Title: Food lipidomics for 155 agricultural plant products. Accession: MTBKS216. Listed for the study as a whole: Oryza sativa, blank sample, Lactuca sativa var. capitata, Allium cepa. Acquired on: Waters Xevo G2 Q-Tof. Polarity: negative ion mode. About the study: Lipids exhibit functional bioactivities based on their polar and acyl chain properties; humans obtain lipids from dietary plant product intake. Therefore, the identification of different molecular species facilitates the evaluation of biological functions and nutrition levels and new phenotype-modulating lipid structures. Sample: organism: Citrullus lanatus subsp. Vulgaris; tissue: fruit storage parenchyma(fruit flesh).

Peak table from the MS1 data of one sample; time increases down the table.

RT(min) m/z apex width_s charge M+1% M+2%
5.71 743.6159 1.8e3 4 1 65 21
5.71 180.8390 1.0e3 5 - - -
5.72 219.8455 6.4e2 5 - - -
5.72 718.6013 6.4e2 2 - - -
5.74 881.6607 8.8e2 2 - - -
5.74 976.7553 6.8e2 3 - - -
5.74 797.6110 9.9e2 4 1 47 -
5.75 870.6316 1.3e3 4 - - -
5.75 197.8048 5.7e2 2 - - -
5.76 825.6332 1.0e3 2 1 26 -
5.76 907.6851 9.4e2 2 1 73 -
5.76 199.8055 6.4e2 2 - - -
5.77 916.7169 2.1e3 5 - - -
5.77 906.6862 1.9e3 4 1 57 45
5.77 933.7050 1.6e3 4 1 49 -
5.78 824.6219 1.7e3 5 - - -
5.78 917.7141 1.3e3 5 1 38 -
5.79 825.6249 7.0e2 3 - - -
5.80 859.6357 7.1e2 2 - - -
5.80 671.4540 6.3e2 2 - - -
5.81 870.6422 1.6e3 3 - - -
5.81 869.6525 1.3e3 5 - - -
5.81 812.6224 1.1e3 5 - - -
5.83 100.9325 6.2e2 3 - - -
5.84 180.8380 9.5e2 5 - - -
5.85 871.6284 9.0e2 3 - - -
5.85 728.6551 7.7e2 1 - - -
5.86 718.6133 7.1e2 2 1 49 -
5.87 885.6467 5.7e2 3 - - -
5.87 800.6224 2.8e3 6 1 48 13
5.87 720.6202 6.8e2 2 - - -
5.88 718.6172 8.9e2 4 - - -
5.88 728.6438 1.1e3 5 - - -
5.89 745.6371 1.7e3 4 - - -
5.89 857.6532 8.0e2 2 - - -
5.90 746.6356 7.8e2 3 1 24 -
5.91 158.9741 8.9e2 2 - - -
5.94 219.8453 6.4e2 5 - - -
5.95 870.6245 6.3e2 4 - - -
5.95 875.6318 7.3e2 2 - - -
5.96 299.2027 5.8e2 3 - - -
5.96 900.6642 1.0e3 3 - - -
5.96 757.6363 5.7e2 3 - - -
5.97 873.6396 1.8e3 4 - - -
5.97 883.6682 4.2e3 5 1 62 29
5.98 874.6439 6.7e2 6 - - -
5.99 158.9759 6.0e2 3 - - -
5.99 978.7707 6.8e2 2 - - -
6.00 180.8405 9.7e2 6 - - -
6.00 195.8102 8.4e2 7 - - -
6.01 845.6529 1.3e3 6 - - -
6.02 979.7497 5.7e2 1 - - -
6.03 838.6343 7.9e2 3 - - -
6.03 199.8053 5.8e2 3 - - -
6.04 826.6365 6.9e3 6 - - -
6.04 799.6324 8.6e2 5 - - -
6.05 857.6540 9.0e2 5 - - -
6.05 799.6181 8.7e2 6 - - -
6.07 827.6393 4.0e3 5 1 29 -
6.10 872.6671 1.5e3 2 - - -
6.10 100.9327 6.2e2 13 - - -
6.13 871.6686 2.2e3 6 1 65 -
6.13 814.6343 2.1e3 5 1 49 17
6.13 861.6417 9.0e2 2 1 55 -
6.14 883.6724 7.3e2 2 - - -
6.14 176.8442 1.0e3 2 - - -
6.15 109.0403 9.8e2 26 - - -
6.16 1004.7556 7.7e2 2 - - -
6.16 872.6597 1.5e3 1 - - -
6.16 861.6676 1.4e3 6 - - -
6.16 180.8379 1.0e3 6 - - -
6.17 1003.7507 1.6e3 3 1 51 -
6.18 849.6416 1.5e3 4 - - -
6.19 755.6658 7.1e2 1 - - -
6.19 859.6695 6.1e3 5 1 49 -
6.19 851.6393 9.7e2 4 - - -
6.19 1004.7486 7.5e2 3 - - -
6.19 754.6606 7.0e2 4 - - -
6.21 850.6456 8.2e2 6 - - -
6.22 771.6530 7.6e2 2 - - -
6.22 877.6634 8.2e2 2 - - -
6.23 199.8064 5.6e2 3 - - -
6.24 1029.7702 8.3e2 4 - - -
6.24 195.8113 7.5e2 3 - - -
6.26 882.6604 1.0e3 5 1 43 -
6.27 876.6598 9.3e2 6 - - -
6.27 852.6566 5.6e2 5 - - -
6.28 841.6524 1.3e3 6 - - -
6.28 875.6545 1.5e3 5 - - -
6.28 902.6737 1.2e3 4 1 57 -
6.28 158.9771 6.0e2 6 - - -
6.28 885.6830 6.1e3 5 1 68 20
6.28 980.7735 9.9e2 3 1 64 -
6.31 840.6512 2.3e3 6 - - -
6.31 877.6563 1.0e3 3 1 25 -
6.35 926.6155 6.5e2 7 1 53 -
6.36 828.6502 9.5e3 7 1 55 16
6.38 896.6654 1.4e3 4 1 73 -
6.39 913.6251 6.1e2 5 - - -
6.42 1005.7486 1.5e3 2 - - -
6.43 199.8072 5.9e2 3 - - -
6.43 123.0538 5.6e2 2 - - -
6.44 1006.7780 9.4e2 4 - - -
6.44 897.6815 5.8e2 1 - - -
6.45 1005.7617 1.2e3 4 - - -
6.45 197.8093 9.5e2 25 - - -
6.46 896.6647 6.1e2 5 - - -
6.47 199.8079 6.1e2 1 - - -
6.48 144.8814 6.8e2 2 - - -
6.48 100.9343 8.2e2 5 - - -
6.51 1031.7842 5.7e2 5 - - -
6.52 1031.7716 8.0e2 5 - - -
6.53 854.6649 3.7e3 5 - - -
6.54 856.6700 7.6e2 5 - - -
6.55 855.6682 2.4e3 5 - - -
6.58 917.6734 5.8e2 3 - - -
6.59 148.0466 6.8e2 2 - - -
6.59 158.9751 5.9e2 4 - - -
6.60 842.6617 4.1e3 6 1 71 -
6.62 195.8112 9.5e2 4 - - -
6.62 197.8062 9.0e2 5 - - -
6.65 887.6946 2.4e3 5 - - -
6.65 878.6795 6.5e2 1 1 51 -
6.65 877.6726 5.7e2 6 - - -
6.67 888.6923 1.3e3 3 - - -
6.70 109.0411 8.4e2 14 - - -
6.71 1007.7664 1.1e3 2 - - -
6.71 180.8398 9.3e2 11 - - -
6.72 176.8434 1.3e3 42 - - -
6.72 1008.7725 6.6e2 5 - - -
6.73 671.4722 6.0e2 3 - - -
6.73 158.9753 6.1e2 4 - - -
6.79 100.9345 6.7e2 4 - - -
6.82 197.8083 1.2e3 2 - - -
6.82 197.8108 7.2e2 2 - - -
6.84 146.9640 5.8e2 2 - - -
6.85 924.6882 7.5e2 3 - - -
6.85 856.6753 6.0e3 7 1 61 19
6.85 178.8423 2.1e3 163 - - -
6.88 924.7050 7.6e2 2 - - -
6.88 941.6636 6.2e2 2 - - -
6.89 176.8445 1.3e3 1 - - -
6.92 176.8413 1.2e3 2 - - -
6.94 180.8400 1.2e3 4 - - -
6.96 195.8111 7.0e2 9 - - -
6.99 100.9322 7.2e2 3 - - -
7.02 320.7160 5.5e2 3 - - -
7.03 180.8404 1.0e3 3 - - -
7.05 255.8234 6.6e2 1 - - -
7.05 1447.9747 6.7e2 2 - - -
7.07 195.8104 7.3e2 7 - - -
7.08 870.7004 7.0e2 3 - - -
7.09 109.0410 1.0e3 6 - - -
7.09 144.8821 5.8e2 3 - - -
7.10 180.8393 7.9e2 3 - - -
7.10 221.8436 7.0e2 2 - - -
7.16 176.8415 1.2e3 3 - - -
7.20 195.8124 8.9e2 2 - - -
7.20 180.8409 1.2e3 7 - - -
7.23 197.8069 6.4e2 2 - - -
7.26 100.9326 1.0e3 2 - - -
7.29 109.0412 1.0e3 7 - - -
7.29 197.8081 7.7e2 3 - - -
7.30 180.8405 9.1e2 9 - - -
7.31 219.8470 1.0e3 2 - - -
7.33 158.9751 5.6e2 7 - - -
7.34 100.9319 5.9e2 2 - - -
7.40 176.8447 1.1e3 2 - - -
7.40 199.8057 5.9e2 9 - - -
7.41 144.8813 5.6e2 3 - - -
7.44 197.8085 1.1e3 7 - - -
7.45 299.1992 6.2e2 6 - - -
7.47 299.2039 8.2e2 6 - - -
7.51 100.9340 6.0e2 29 - - -
7.67 197.8088 1.1e3 7 - - -
7.67 180.8422 9.1e2 3 - - -
7.71 195.8112 7.6e2 9 - - -
7.71 180.8398 1.2e3 18 - - -
7.73 219.8427 5.8e2 2 - - -
7.75 109.0392 8.5e2 4 - - -
7.78 219.8477 6.6e2 4 - - -
7.79 199.8043 5.8e2 6 - - -
7.83 178.8440 1.8e3 3 - - -
7.83 195.8095 9.0e2 2 - - -
7.84 109.0408 9.8e2 14 - - -
7.87 749.6181 9.8e2 5 - - -
7.87 100.9325 5.6e2 2 - - -
7.89 748.6129 1.7e3 4 - - -
7.91 146.9640 9.4e2 1 - - -
7.92 195.8139 8.5e2 2 - - -
7.97 180.8411 1.1e3 3 - - -
8.00 197.8089 7.3e2 11 - - -
8.01 195.8107 6.0e2 5 - - -
8.06 197.8096 6.2e2 2 - - -
8.06 158.9756 6.1e2 2 - - -
8.14 180.8428 7.1e2 3 - - -
8.16 100.9343 6.8e2 5 - - -
8.16 158.9737 8.5e2 2 - - -
8.18 299.2019 5.6e2 7 - - -
8.19 195.8130 5.7e2 3 - - -
8.24 180.8401 1.0e3 17 - - -
8.30 197.8059 6.7e2 4 - - -
8.31 176.8439 1.3e3 7 - - -
8.33 195.8108 6.4e2 11 - - -
8.34 197.8064 8.0e2 3 - - -
8.35 109.0405 9.5e2 5 - - -
8.36 197.8099 7.9e2 6 - - -
8.36 158.9749 6.6e2 2 - - -
8.44 158.9765 6.1e2 3 - - -
8.57 299.1954 9.9e2 2 - - -
8.58 176.8443 1.3e3 20 - - -
8.58 197.8089 6.5e2 5 - - -
8.65 158.9737 8.7e2 5 - - -
8.69 197.8088 6.4e2 4 - - -
8.69 195.8140 5.7e2 3 - - -
8.77 219.8449 6.7e2 6 - - -
8.79 299.2030 6.3e2 7 - - -
8.82 197.8074 7.0e2 4 - - -
8.90 299.1988 9.0e2 6 - - -
8.91 100.9343 6.3e2 3 - - -
8.95 299.2043 6.2e2 1 - - -
8.97 180.8403 1.0e3 6 - - -
8.99 197.8100 5.6e2 2 - - -
9.06 195.8093 8.9e2 4 - - -
9.06 197.8080 8.1e2 5 - - -
9.08 180.8438 6.5e2 2 - - -
9.10 197.8099 6.7e2 2 - - -
9.12 195.8117 5.8e2 3 - - -
9.15 109.0437 7.1e2 2 - - -
9.21 320.7174 6.6e2 3 - - -
9.29 146.9660 6.1e2 10 - - -
9.33 299.2016 6.5e2 2 - - -
9.38 197.8090 6.4e2 10 - - -
9.43 197.8095 7.3e2 8 - - -
9.45 180.8401 1.2e3 6 - - -
9.48 195.8069 6.0e2 2 - - -
9.50 176.8434 1.4e3 49 - - -
9.54 158.9760 7.2e2 2 - - -
9.58 180.8409 8.6e2 7 - - -
9.68 299.2048 6.0e2 3 - - -
9.68 146.9667 5.6e2 3 - - -
9.72 299.2014 8.8e2 1 - - -
9.76 197.8056 5.6e2 3 - - -
9.79 176.8432 1.6e3 18 - - -
9.79 100.9303 5.6e2 1 - - -
9.79 146.9644 5.7e2 7 - - -
9.81 158.9726 5.6e2 2 - - -
9.87 299.2014 5.7e2 9 - - -
9.89 197.8066 7.8e2 3 - - -
9.92 109.0402 1.1e3 6 - - -
9.94 180.8397 1.2e3 25 - - -
9.94 197.8106 6.8e2 5 - - -
9.97 178.8418 2.4e3 60 - - -
9.97 158.9755 6.4e2 2 - - -
9.97 299.1998 6.2e2 2 - - -
10.04 195.8120 6.5e2 3 - - -
10.04 197.8084 5.8e2 3 - - -
10.05 146.9654 6.3e2 5 - - -
10.09 195.8082 6.3e2 4 - - -
10.10 320.7169 5.8e2 3 - - -
10.12 299.1995 7.6e2 5 - - -
10.16 180.8421 1.2e3 4 - - -
10.22 197.8090 5.9e2 2 - - -
10.25 197.8058 8.7e2 1 - - -
10.27 195.8096 6.4e2 2 - - -
10.32 176.8414 1.3e3 3 - - -
10.33 106.0402 6.2e2 1 - - -
10.35 180.8395 1.3e3 30 - - -
10.37 146.9658 8.3e2 4 - - -
10.45 176.8437 1.4e3 17 - - -
10.53 299.2037 6.9e2 5 - - -
10.57 322.7143 8.2e2 2 - - -
10.59 320.7153 6.4e2 3 - - -
10.61 197.8071 5.9e2 8 - - -
10.61 180.8423 8.1e2 2 - - -
10.64 144.8825 6.0e2 1 - - -
10.67 176.8424 1.3e3 13 - - -
10.71 178.8421 2.3e3 47 - - -
10.72 243.8967 6.3e2 2 - - -
10.74 180.8397 1.1e3 7 - - -
10.75 176.8442 1.0e3 3 - - -
10.76 197.8102 6.3e2 5 - - -
10.79 109.0412 8.0e2 5 - - -
10.79 299.2018 5.7e2 7 - - -
10.82 180.8394 1.0e3 5 - - -
10.89 180.8427 6.8e2 3 - - -
10.98 109.0414 8.8e2 12 - - -
11.04 197.8102 5.6e2 3 - - -
11.05 320.7150 6.0e2 2 - - -
11.10 180.8408 9.8e2 9 - - -
11.19 146.9678 7.4e2 6 - - -
11.19 322.7150 5.7e2 3 - - -
11.22 197.8088 5.9e2 4 - - -
11.24 109.0411 1.4e3 4 - - -
11.24 176.8437 1.8e3 16 - - -
11.28 180.8399 1.2e3 15 - - -
11.29 146.9654 8.2e2 2 - - -
11.29 130.0398 7.6e2 1 - - -
11.45 176.8432 1.3e3 15 - - -
11.53 178.8426 2.1e3 24 - - -
11.54 146.9654 7.6e2 4 - - -
11.54 299.2011 6.6e2 10 - - -
11.58 197.8104 6.0e2 9 - - -
11.62 146.9668 5.6e2 2 - - -
11.70 146.9673 8.2e2 2 - - -
11.74 320.7184 5.7e2 5 - - -
11.78 100.9320 8.5e2 3 - - -
11.80 180.8394 9.4e2 11 - - -
11.82 178.8420 2.3e3 91 - - -
11.85 146.9694 6.6e2 2 - - -
11.86 176.8442 1.3e3 24 - - -
11.86 299.2047 5.7e2 6 - - -
11.88 109.0398 1.1e3 5 - - -
11.89 142.8818 6.4e2 1 - - -
11.90 299.1995 5.7e2 5 1 26 -
11.97 180.8375 8.4e2 3 - - -
11.99 197.8052 6.3e2 1 - - -
12.08 180.8371 1.1e3 2 - - -
12.16 146.9653 6.5e2 12 - - -
12.18 158.9740 6.2e2 2 - - -
12.21 322.7109 5.9e2 1 - - -
12.24 176.8431 1.4e3 26 - - -
12.25 180.8396 9.8e2 12 - - -
12.25 197.8093 6.8e2 6 - - -
12.27 146.9645 5.8e2 6 - - -
12.32 176.8448 1.1e3 2 - - -
12.33 180.8410 1.1e3 6 - - -
12.35 195.8113 6.2e2 5 - - -
12.40 146.9643 5.6e2 4 - - -
12.42 144.8770 7.1e2 2 - - -
12.42 180.8382 9.9e2 4 - - -
12.50 197.8076 6.7e2 4 - - -
12.51 180.8396 9.1e2 10 - - -
12.77 180.8396 1.0e3 6 - - -
12.82 243.9010 6.7e2 5 - - -
12.83 322.7148 5.6e2 3 - - -
12.84 107.0249 6.0e2 2 - - -
12.85 109.0406 8.5e2 3 - - -
12.87 176.8432 1.5e3 27 - - -
12.89 671.4617 5.9e2 2 - - -
12.93 160.8393 6.4e2 1 - - -
12.94 189.8612 5.8e2 3 - - -
12.97 160.8427 6.5e2 3 - - -
13.04 180.8397 1.2e3 15 - - -
13.06 174.9560 7.1e2 9 - - -
13.12 187.8613 7.5e2 9 - - -
13.12 109.0414 6.7e2 3 - - -
13.15 174.9560 9.3e2 1 - - -
13.20 109.0390 5.9e2 3 - - -
13.23 178.8425 1.4e3 13 - - -
13.23 180.8409 6.2e2 7 - - -
13.28 180.9217 8.0e2 5 - - -
13.31 141.8672 5.8e2 4 - - -
13.33 178.8410 1.1e3 2 - - -
13.33 132.8715 6.5e2 3 - - -
13.34 189.8603 8.8e2 1 - - -
13.35 132.8681 5.9e2 4 - - -
13.37 180.8435 6.8e2 2 - - -
13.39 121.0415 6.0e2 2 - - -
13.39 176.8444 8.7e2 7 - - -
13.40 176.8426 9.2e2 6 - - -
13.40 132.8668 6.6e2 5 - - -
13.45 168.8865 7.2e2 2 - - -
13.46 109.0402 7.5e2 2 - - -
13.48 134.8653 8.2e2 5 - - -
13.50 176.8454 8.3e2 3 - - -
13.52 162.8406 5.7e2 1 - - -
13.57 176.8435 6.6e2 8 - - -
13.58 180.9218 7.1e2 1 - - -
13.64 176.8423 6.8e2 2 - - -
13.65 168.8882 8.8e2 2 - - -
13.67 180.9248 7.6e2 5 - - -
13.67 182.9229 5.8e2 1 - - -
13.68 176.8445 7.4e2 4 - - -
13.68 162.8393 6.3e2 6 - - -
13.68 187.8605 8.0e2 1 - - -
13.69 197.8048 6.4e2 2 - - -
13.69 132.8674 1.1e3 4 - - -
13.72 180.8395 5.8e2 7 - - -
13.73 168.8875 5.5e2 9 - - -
13.73 219.8448 5.8e2 2 - - -
13.74 180.9245 6.7e2 2 - - -
13.75 182.9206 6.2e2 7 - - -
13.77 180.9238 7.0e2 4 - - -
13.78 134.8661 6.8e2 11 - - -
13.79 176.8427 8.1e2 8 - - -
13.82 134.8648 6.1e2 14 - - -
13.84 182.9217 5.9e2 2 - - -
13.85 180.8421 7.1e2 2 - - -
13.87 189.8559 5.9e2 4 - - -
13.88 180.9230 8.0e2 5 - - -
13.89 109.0423 7.4e2 6 - - -
13.89 176.8454 5.8e2 1 - - -
14.01 168.8869 6.6e2 5 - - -
14.03 214.8800 5.6e2 1 - - -
14.04 162.8404 6.1e2 2 - - -
14.05 187.8609 8.7e2 5 - - -
14.06 180.8402 6.6e2 11 - - -
14.06 134.8625 5.6e2 1 - - -
14.07 182.9207 7.4e2 7 - - -
